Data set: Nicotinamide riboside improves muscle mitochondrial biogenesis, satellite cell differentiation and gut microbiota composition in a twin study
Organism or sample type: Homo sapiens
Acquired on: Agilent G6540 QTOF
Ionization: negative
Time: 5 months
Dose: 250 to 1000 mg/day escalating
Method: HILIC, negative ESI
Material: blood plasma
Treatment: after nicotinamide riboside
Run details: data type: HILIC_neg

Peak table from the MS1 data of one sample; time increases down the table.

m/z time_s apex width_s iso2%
583.003 6 9.2e2 2 -
336.986 6 8.3e2 4 -
553.000 7 1.0e3 5 -
819.005 7 8.0e2 13 -
633.001 7 1.0e3 7 -
330.993 7 8.8e2 7 -
897.001 7 8.1e2 4 -
570.995 8 1.1e3 9 -
589.006 8 1.0e3 5 -
865.005 8 8.3e2 17 -
499.004 9 1.1e3 5 -
402.998 9 9.2e2 6 -
686.999 9 9.1e2 5 -
869.009 9 9.0e2 12 -
683.007 9 9.4e2 5 -
709.007 9 8.1e2 7 -
861.010 9 7.9e2 4 -
446.993 10 1.2e3 4 -
569.003 10 9.9e2 9 -
614.994 10 9.4e2 9 -
643.003 10 9.2e2 13 -
784.995 10 8.8e2 6 -
913.006 10 8.2e2 21 -
965.012 10 7.8e2 16 -
641.004 11 9.2e2 6 -
766.998 11 9.1e2 15 -
667.007 11 8.9e2 8 -
366.994 11 8.7e2 7 -
751.000 11 8.2e2 14 -
260.998 11 8.2e2 15 -
236.981 12 9.9e2 15 -
478.998 12 8.6e2 5 -
238.995 12 8.1e2 15 -
302.995 12 7.7e2 4 -
455.001 12 1.1e3 5 -
476.997 12 1.1e3 3 -
256.990 12 9.5e2 7 -
810.998 12 8.6e2 10 -
402.992 12 8.6e2 6 -
911.012 12 7.7e2 6 -
460.993 13 1.1e3 7 -
682.996 13 9.1e2 9 -
304.992 13 7.8e2 9 -
542.991 13 1.1e3 5 -
392.991 13 1.1e3 15 -
318.986 13 1.0e3 6 -
538.997 13 1.0e3 19 -
571.002 13 1.0e3 6 -
336.993 13 9.8e2 9 -
642.992 13 9.4e2 7 -
631.004 13 9.1e2 7 -
885.005 13 8.7e2 7 -
360.991 14 9.4e2 4 -
340.995 14 9.4e2 4 -
784.993 14 7.8e2 5 -
354.992 15 1.1e3 14 -
462.999 15 8.8e2 10 -
306.999 15 1.0e3 13 -
442.991 15 9.2e2 10 -
438.994 16 1.1e3 10 -
721.002 17 1.1e3 9 -
364.990 17 9.6e2 7 -
603.004 17 7.9e2 8 -
284.996 17 7.9e2 4 -
226.993 17 1.1e3 9 -
656.993 17 1.0e3 5 -
672.997 18 9.3e2 11 -
282.998 18 9.0e2 9 -
312.986 18 7.7e2 6 -
256.987 18 1.0e3 8 -
646.993 18 1.0e3 6 -
570.995 18 9.4e2 10 -
811.007 18 7.8e2 10 -
290.989 19 1.1e3 8 -
775.003 19 9.7e2 9 -
316.990 19 9.7e2 8 -
362.992 19 9.0e2 5 -
859.007 19 8.2e2 9 -
291.006 19 8.2e2 13 -
346.990 19 7.8e2 5 -
927.007 19 7.7e2 12 -
596.996 20 1.0e3 12 -
536.998 20 1.0e3 7 -
636.996 20 9.5e2 5 -
704.997 20 7.7e2 6 -
498.994 20 1.0e3 6 -
855.007 20 8.7e2 10 -
552.994 21 1.1e3 13 -
712.998 21 8.9e2 5 -
366.991 21 8.8e2 9 -
352.986 21 1.1e3 8 -
405.002 21 1.1e3 4 -
645.005 21 8.5e2 4 -
430.993 22 1.0e3 10 -
254.990 23 1.1e3 4 -
540.989 23 1.1e3 6 -
795.017 23 8.2e2 4 -
236.979 23 9.4e2 7 -
875.006 24 7.8e2 16 -
330.990 26 1.2e3 3 -
288.996 26 1.2e3 7 -
801.007 26 1.1e3 24 -
542.991 26 1.1e3 9 -
785.004 26 1.1e3 20 -
833.006 26 1.1e3 22 -
853.009 26 1.0e3 40 -
721.007 26 1.0e3 36 -
927.015 26 7.9e2 9 -
775.015 26 7.7e2 6 -
697.001 27 1.2e3 25 -
727.010 27 1.2e3 13 -
733.007 27 1.2e3 20 -
657.004 27 1.2e3 25 -
479.002 27 1.2e3 9 -
831.011 27 1.1e3 6 -
683.003 27 1.1e3 19 -
795.002 27 1.1e3 23 -
349.001 27 1.1e3 10 -
937.008 27 1.1e3 20 -
713.005 27 1.0e3 94 -
959.014 27 9.8e2 9 -
272.992 27 9.7e2 12 -
903.010 27 9.6e2 26 -
869.007 27 8.9e2 28 -
364.999 27 8.5e2 12 -
819.005 28 1.2e3 13 -
744.996 28 1.2e3 6 -
629.001 28 1.2e3 41 -
755.007 28 1.2e3 7 -
773.006 28 1.1e3 26 -
835.007 28 1.1e3 39 -
743.006 28 1.1e3 23 -
212.992 28 1.1e3 6 -
823.009 28 1.1e3 23 -
843.007 28 1.1e3 24 -
647.005 28 1.1e3 6 -
707.007 28 1.0e3 7 -
805.004 28 9.7e2 39 -
797.011 28 9.4e2 5 -
877.006 28 9.4e2 2 -
915.009 28 9.2e2 6 -
883.011 28 8.9e2 40 -
943.005 28 8.4e2 20 -
856.999 28 8.4e2 5 -
839.000 28 8.2e2 11 -
769.005 28 1.2e3 9 -
590.998 28 1.2e3 26 -
793.007 28 1.2e3 21 -
460.999 28 1.2e3 29 -
203.002 28 1.2e3 4 -
627.001 28 1.1e3 38 -
380.999 28 1.1e3 18 -
855.001 28 1.1e3 11 -
849.010 28 1.1e3 6 -
223.000 28 1.1e3 6 -
901.007 28 1.0e3 10 -
863.000 28 1.0e3 6 -
410.998 28 1.0e3 4 -
909.012 28 1.0e3 4 -
875.011 28 9.6e2 10 -
771.007 28 9.3e2 38 -
845.004 28 9.3e2 40 -
935.016 28 9.1e2 18 -
905.002 28 8.9e2 13 -
947.013 28 8.5e2 10 -
893.011 28 7.9e2 23 -
861.007 28 7.9e2 24 -
867.011 29 1.2e3 4 -
725.007 29 1.2e3 8 -
524.998 29 1.2e3 23 -
761.011 29 1.1e3 4 -
775.003 29 1.0e3 10 -
939.007 29 1.0e3 23 -
669.005 29 1.0e3 38 -
847.009 29 9.9e2 11 -
817.003 29 9.4e2 35 -
879.007 29 9.1e2 6 -
981.011 29 8.7e2 7 -
1003.013 29 8.5e2 21 -
342.989 29 1.2e3 21 -
813.009 29 1.2e3 10 -
685.000 29 1.1e3 15 -
695.004 29 1.1e3 20 -
807.002 29 1.1e3 12 -
763.004 29 1.1e3 51 -
348.996 29 1.0e3 12 -
741.004 29 1.0e3 31 -
837.006 29 9.4e2 30 -
917.005 29 9.1e2 9 -
921.005 29 8.1e2 9 -
965.006 29 7.9e2 3 -
681.004 30 1.1e3 10 -
923.014 30 1.1e3 7 -
841.015 30 1.0e3 4 -
722.998 30 9.7e2 33 -
851.006 30 9.6e2 12 -
933.008 30 9.0e2 11 -
821.009 30 9.0e2 9 -
925.006 30 8.0e2 26 -
809.003 31 1.2e3 5 -
642.996 31 1.2e3 8 -
330.988 31 1.2e3 4 -
865.014 31 8.8e2 12 -
1007.010 31 8.1e2 6 -
747.011 32 1.2e3 9 -
841.000 32 8.1e2 4 -
877.017 32 8.1e2 4 -
969.013 32 7.9e2 20 -
450.988 32 1.1e3 5 -
734.010 32 8.4e2 6 -
238.994 32 8.1e2 4 -
404.993 33 1.2e3 4 -
973.008 33 8.5e2 12 -
608.992 34 9.9e2 7 -
442.991 34 1.0e3 15 -
787.006 34 9.5e2 40 -
424.991 34 8.1e2 6 -
664.991 35 1.2e3 4 -
57.976 35 1.1e3 2 -
492.995 35 9.9e2 5 -
909.009 36 8.6e2 12 -
745.007 36 8.1e2 3 -
418.991 37 1.0e3 9 -
674.996 38 1.2e3 7 -
725.002 38 1.1e3 25 -
474.997 38 1.1e3 6 -
778.995 38 9.3e2 6 -
900.997 38 7.9e2 6 -
749.006 39 1.1e3 21 -
761.000 39 1.0e3 13 -
707.004 39 1.0e3 18 -
610.996 39 9.7e2 8 -
288.998 39 9.6e2 7 -
903.007 39 8.6e2 13 -
847.003 39 7.8e2 21 -
812.999 39 1.2e3 5 -
508.998 39 1.1e3 10 -
645.003 39 1.1e3 9 -
334.992 39 1.1e3 7 -
256.993 39 1.1e3 6 -
681.001 39 1.1e3 40 -
725.009 39 1.0e3 5 -
398.993 39 1.0e3 4 -
919.010 39 9.2e2 16 -
953.015 39 8.9e2 21 -
775.007 39 8.1e2 23 -
176.999 39 7.9e2 6 -
405.002 40 1.2e3 6 -
575.002 40 1.2e3 16 -
240.990 40 1.1e3 12 -
695.001 40 1.1e3 19 -
428.997 40 1.0e3 20 -
517.003 40 1.0e3 6 -
851.002 40 1.0e3 12 -
737.003 40 1.0e3 18 -
246.984 40 1.0e3 7 -
861.000 40 9.9e2 10 -
797.010 40 8.9e2 10 -
298.993 40 1.2e3 10 -
574.995 40 1.2e3 10 -
687.005 40 1.1e3 15 -
723.006 40 1.1e3 9 -
486.998 40 1.1e3 17 -
292.989 40 1.1e3 18 -
330.995 40 1.1e3 10 -
683.011 40 1.1e3 6 -
513.005 40 1.0e3 12 -
493.001 40 1.0e3 5 -
625.002 40 9.8e2 18 -
364.997 40 9.6e2 18 -
252.984 40 9.3e2 5 -
352.996 40 8.8e2 20 -
328.994 40 8.8e2 17 -
247.001 40 7.9e2 9 -
785.009 40 7.8e2 17 -
388.995 41 1.2e3 40 -
727.001 41 1.1e3 15 -
444.989 41 1.1e3 10 -
330.990 41 1.1e3 9 -
286.996 41 9.9e2 4 -
304.993 41 9.9e2 15 -
709.009 41 9.6e2 15 -
238.997 41 9.1e2 7 -
779.008 41 8.7e2 15 -
799.012 41 8.7e2 12 -
208.984 41 7.8e2 21 -
783.017 41 7.7e2 9 -
611.005 42 1.2e3 17 -
508.992 42 1.1e3 9 -
254.990 42 1.1e3 7 -
380.995 42 1.1e3 23 -
412.996 42 1.1e3 10 -
803.006 42 1.1e3 11 -
690.998 42 9.2e2 12 -
131.072 42 8.0e2 3 -
857.000 42 7.8e2 13 -
520.994 42 1.2e3 12 -
479.001 42 1.1e3 7 -
807.005 42 1.0e3 37 -
719.004 42 9.9e2 26 -
759.007 42 8.8e2 27 -
923.010 42 8.6e2 12 -
795.006 42 8.5e2 23 -
675.009 42 8.5e2 2 -
569.000 43 1.2e3 50 -
557.000 43 1.2e3 9 -
773.002 43 1.0e3 24 -
636.998 43 8.9e2 10 -
683.002 43 9.8e2 4 -
691.004 43 9.5e2 19 -
298.999 43 9.5e2 13 -
991.010 43 8.1e2 9 -
424.996 44 1.1e3 7 -
502.997 44 1.0e3 20 -
738.505 44 8.8e2 2 -
792.534 44 8.8e2 10 -
814.999 44 8.3e2 3 -
790.995 44 7.8e2 4 -
178.881 45 1.1e3 8 -
590.993 45 1.0e3 9 -
334.993 45 9.9e2 10 -
769.006 45 8.6e2 20 -
278.993 45 8.1e2 6 -
119.036 45 1.0e3 4 -
204.066 45 8.7e2 2 -
841.007 45 8.6e2 16 -
1033.995 45 8.1e2 6 -
685.000 45 8.1e2 7 -
716.997 45 7.9e2 10 -
384.990 46 1.0e3 8 -
180.878 46 8.9e2 4 -
675.000 46 8.4e2 4 -
743.005 46 8.4e2 40 -
492.996 46 1.0e3 11 -
286.988 46 8.1e2 4 -
396.997 47 1.1e3 6 -
411.000 47 9.4e2 10 -
872.559 47 8.4e2 10 -
446.999 47 7.9e2 4 -
402.990 48 1.1e3 6 -
632.996 48 9.5e2 7 -
672.995 48 8.6e2 3 -
861.017 48 8.5e2 4 -
750.998 48 8.2e2 6 -
250.992 48 8.0e2 10 -
432.997 48 1.2e3 8 -
548.995 48 9.7e2 7 -
809.012 48 9.1e2 16 -
722.999 49 1.2e3 18 -
571.002 49 1.1e3 12 -
714.996 49 1.1e3 4 -
348.993 49 1.0e3 7 -
608.988 49 8.0e2 4 -
478.996 50 1.1e3 12 -
557.002 50 9.5e2 6 -
512.995 50 9.4e2 6 -
226.992 50 8.6e2 6 -
705.009 50 8.4e2 13 -
790.999 50 8.1e2 3 -
334.997 50 1.1e3 4 -
440.991 50 1.0e3 7 -
584.995 50 9.6e2 10 -
314.988 50 8.4e2 5 -
688.998 50 7.7e2 6 -
841.014 50 7.7e2 6 -
306.995 51 1.1e3 6 -
508.999 51 1.1e3 9 -
652.995 51 9.5e2 6 -
615.003 51 9.1e2 7 -
266.989 51 8.9e2 18 -
330.995 51 8.3e2 4 -
426.997 51 8.6e2 4 -
925.005 51 7.9e2 9 -
336.990 52 9.7e2 10 -
475.000 52 9.1e2 14 -
629.004 52 8.5e2 9 -
703.000 53 1.1e3 12 -
673.005 53 8.2e2 6 -
314.993 53 1.0e3 4 -
316.987 54 9.9e2 14 -
430.992 54 9.0e2 10 -
328.987 54 8.0e2 7 -
555.004 54 1.0e3 6 -
656.998 54 9.5e2 4 -
729.011 54 8.7e2 6 -
830.998 54 8.3e2 6 -
368.993 55 1.1e3 4 -
382.995 55 1.1e3 9 -
492.994 55 1.0e3 4 -
727.007 55 9.2e2 16 -
827.012 55 8.4e2 21 -
707.010 55 8.3e2 5 -
873.008 55 8.2e2 15 -
577.004 55 8.1e2 7 -
891.014 55 8.1e2 25 -
342.990 55 8.0e2 11 -
296.999 56 1.2e3 5 -
773.578 56 1.1e3 6 -
510.998 56 1.0e3 21 -
675.002 56 9.4e2 20 -
